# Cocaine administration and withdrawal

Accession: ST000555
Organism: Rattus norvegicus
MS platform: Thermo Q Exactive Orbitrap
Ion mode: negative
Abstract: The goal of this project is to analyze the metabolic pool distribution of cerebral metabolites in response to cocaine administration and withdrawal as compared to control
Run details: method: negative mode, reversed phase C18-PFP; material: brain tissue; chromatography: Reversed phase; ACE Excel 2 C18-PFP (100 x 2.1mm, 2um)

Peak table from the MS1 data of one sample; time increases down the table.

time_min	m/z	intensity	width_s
1.72	229.2	8.9e3	2
1.72	467.1	8.5e3	2
1.72	412.0	8.5e3	2
1.73	239.1	1.1e4	2
1.73	263.1	9.9e3	2
1.73	194.1	8.5e3	2
1.73	244.1	7.3e3	3
1.73	238.1	3.7e4	2
1.73	257.1	3.3e4	2
1.73	125.1	1.6e4	2
1.73	256.2	1.6e4	4
1.73	281.2	1.4e4	2
1.73	401.2	9.7e3	2
1.73	190.1	6.6e3	1
1.74	258.1	2.7e4	2
1.74	854.2	1.3e4	3
1.74	454.2	8.1e3	3
1.74	388.1	7.2e3	2
1.75	400.2	1.8e4	2
1.75	549.2	8.5e3	3
1.76	410.2	2.9e4	2
1.76	469.2	1.1e4	2
1.76	362.1	9.2e3	3
1.76	217.1	5.8e3	3
1.76	360.1	5.6e3	4
1.77	383.1	2.4e4	2
1.77	131.1	1.6e4	2
1.77	562.2	9.3e3	3
1.77	514.1	6.6e3	2
1.78	187.2	6.9e3	2
1.78	693.9	5.5e3	2
1.79	313.1	2.9e4	2
1.79	252.2	2.3e4	2
1.79	541.9	1.4e4	2
1.79	544.0	8.6e3	2
1.80	257.1	2.7e4	2
1.80	545.0	1.1e4	2
1.80	684.1	1.7e4	2
1.80	738.9	1.5e4	3
1.80	458.3	9.2e3	2
1.80	473.1	5.8e3	2
1.81	661.8	3.7e4	2
1.81	130.1	2.1e4	3
1.81	977.0	1.1e4	2
1.81	467.1	8.3e3	3
1.81	751.1	7.9e3	2
1.82	609.3	3.2e4	2
1.82	900.0	2.7e4	2
1.82	390.1	1.8e4	2
1.82	190.1	1.7e4	2
1.82	593.3	1.2e4	2
1.82	101.0	7.8e3	4
1.82	916.2	6.9e3	2
1.82	922.3	6.7e3	4
1.83	395.2	1.9e4	2
1.83	705.1	8.8e3	3
1.83	623.2	6.6e3	3
1.83	721.1	5.5e3	2
1.83	712.1	7.2e3	3
1.84	419.2	1.2e4	2
1.84	153.1	8.6e3	2
1.84	653.9	5.6e3	3
1.85	759.1	2.2e4	2
1.85	187.1	9.0e3	2
1.85	444.2	7.3e3	2
1.85	374.2	5.8e3	4
1.86	592.9	1.5e4	2
1.86	240.0	1.3e4	2
1.86	443.2	1.3e4	2
1.86	341.1	9.7e3	2
1.86	615.1	6.7e3	4
1.87	436.3	2.5e4	3
1.87	270.0	1.6e4	2
1.87	454.2	1.2e4	5
1.87	567.0	6.6e3	2
1.87	549.2	6.4e3	3
1.87	386.2	6.1e3	2
1.87	352.1	1.9e4	2
1.88	272.1	7.3e3	1
1.88	286.1	6.9e3	2
1.88	257.0	5.7e3	1
1.88	544.0	5.6e3	2
1.89	541.9	9.2e3	3
1.90	356.0	1.4e4	2
1.90	241.1	9.1e3	2
1.90	499.2	7.3e3	4
1.90	125.0	6.8e3	3
1.91	526.2	2.1e4	2
1.91	551.2	1.5e4	3
1.91	331.1	1.1e4	2
1.91	332.2	9.4e3	2
1.91	239.1	7.4e3	4
1.92	990.2	8.1e3	2
1.92	315.2	7.5e3	2
1.92	386.2	6.3e3	4
1.92	523.3	6.1e3	4
1.93	218.1	3.3e4	2
1.93	345.1	2.9e4	2
1.93	715.3	2.6e4	3
1.93	215.1	1.7e4	2
